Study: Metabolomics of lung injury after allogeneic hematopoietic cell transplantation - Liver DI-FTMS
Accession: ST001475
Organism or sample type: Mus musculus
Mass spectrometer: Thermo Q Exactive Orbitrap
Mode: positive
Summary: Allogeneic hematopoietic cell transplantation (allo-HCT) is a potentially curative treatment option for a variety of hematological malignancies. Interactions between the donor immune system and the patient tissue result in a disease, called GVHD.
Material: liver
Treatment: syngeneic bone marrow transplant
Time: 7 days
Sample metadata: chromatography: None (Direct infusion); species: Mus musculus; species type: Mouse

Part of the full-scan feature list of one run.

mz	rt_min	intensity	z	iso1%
794.557	6.34	5.7e5	-	-
800.630	6.34	5.3e5	-	-
777.640	6.43	8.1e5	-	-
896.718	6.43	6.7e5	-	-
497.343	6.43	6.6e5	-	-
906.598	6.51	7.3e5	-	-
798.641	6.60	1.1e6	-	-
848.648	6.60	6.0e5	-	-
850.655	6.60	5.7e5	-	-
782.569	6.69	2.6e7	-	-
905.756	6.69	8.8e5	-	-
462.147	6.69	6.9e5	-	-
893.742	6.69	6.0e5	-	-
922.884	6.78	6.1e5	-	-
871.758	6.87	6.5e6	-	-
794.627	6.96	1.6e6	-	-
898.873	6.96	9.5e5	-	-
529.462	6.96	7.6e5	-	-
388.254	6.96	7.2e5	-	-
805.665	6.96	6.0e5	-	-
780.553	7.05	1.9e6	-	-
685.624	7.05	5.8e5	-	-
777.642	7.14	8.9e5	-	-
173.449	7.23	1.1e6	-	-
781.557	7.32	1.3e6	-	-
783.573	7.41	1.6e7	-	-
884.823	7.41	7.0e6	-	-
871.758	7.41	6.1e6	-	-
927.819	7.41	2.3e6	1	85
798.641	7.41	1.2e6	-	-
888.801	7.41	1.1e6	-	-
638.572	7.41	8.0e5	-	-
736.576	7.41	6.4e5	-	-
641.606	7.41	6.2e5	-	-
790.623	7.41	6.0e5	-	-
794.558	7.41	5.2e5	-	-
879.741	7.50	1.6e6	-	-
635.544	7.50	5.5e5	-	-
664.603	7.59	5.4e5	-	-
848.770	7.77	5.1e6	-	-
794.627	7.77	1.9e6	-	-
462.147	7.77	7.6e5	-	-
777.638	7.77	7.3e5	-	-
742.538	7.77	6.9e5	-	-
936.830	7.77	6.0e5	-	-
871.758	7.86	6.2e6	-	-
928.832	7.86	2.2e6	1	90
780.554	7.86	1.9e6	-	-
905.754	7.86	9.2e5	-	-
782.569	7.95	2.7e7	1	63
877.796	7.95	2.5e7	1	65
882.813	7.95	9.0e6	1	88
903.813	8.04	1.4e7	-	-
920.770	8.04	5.8e6	-	-
848.769	8.04	5.4e6	-	-
838.614	8.04	2.7e6	1	75
912.850	8.04	1.9e6	-	-
794.626	8.04	1.7e6	-	-
953.826	8.04	8.0e5	-	-
934.817	8.04	8.0e5	-	-
850.655	8.04	6.8e5	-	-
800.630	8.04	6.0e5	-	-
818.627	8.13	2.1e6	-	-
844.634	8.13	6.8e5	-	-
778.646	8.13	6.0e5	-	-
732.554	8.13	5.9e5	-	-
805.665	8.13	5.9e5	-	-
906.758	8.22	8.1e5	-	-
863.821	8.31	1.8e6	-	-
772.567	8.31	6.9e5	-	-
902.829	8.31	5.7e5	-	-
838.614	8.40	2.7e6	-	-
951.810	8.40	1.5e6	-	-
936.831	8.40	6.1e5	-	-
780.554	8.49	1.9e6	1	70
888.800	8.49	1.0e6	-	-
663.454	8.49	7.0e5	-	-
638.572	8.49	6.1e5	-	-
948.791	8.58	2.0e6	-	-
928.831	8.67	2.0e6	-	-
782.569	8.84	2.7e7	-	-
921.880	8.84	9.1e5	-	-
934.421	8.84	6.8e5	-	-
794.559	8.84	6.5e5	-	-
800.630	8.84	6.2e5	-	-
903.813	8.93	1.5e7	-	-
882.816	8.93	8.9e6	-	-
921.773	8.93	5.6e6	-	-
838.614	8.93	2.7e6	-	-
817.624	8.93	2.6e6	-	-
780.553	8.93	2.1e6	-	-
930.844	8.93	1.3e6	-	-
901.885	8.93	7.7e5	-	-
825.633	8.93	6.8e5	-	-
671.644	8.93	6.7e5	-	-
816.629	8.93	6.6e5	-	-
907.601	8.93	5.8e5	-	-
848.769	9.02	5.2e6	-	-
794.627	9.02	1.7e6	-	-
927.820	9.29	2.7e6	-	-
871.758	9.38	6.4e6	-	-
888.801	9.38	1.4e6	-	-
755.620	9.38	6.9e5	-	-
983.875	9.38	6.6e5	-	-
922.884	9.47	7.7e5	-	-
848.769	9.65	5.5e6	-	-
912.849	9.74	1.7e6	-	-
952.823	9.74	7.8e5	-	-
808.565	9.74	7.0e5	-	-
832.585	9.83	5.1e6	-	-
953.826	10.01	6.8e5	-	-
908.767	10.10	6.2e5	-	-
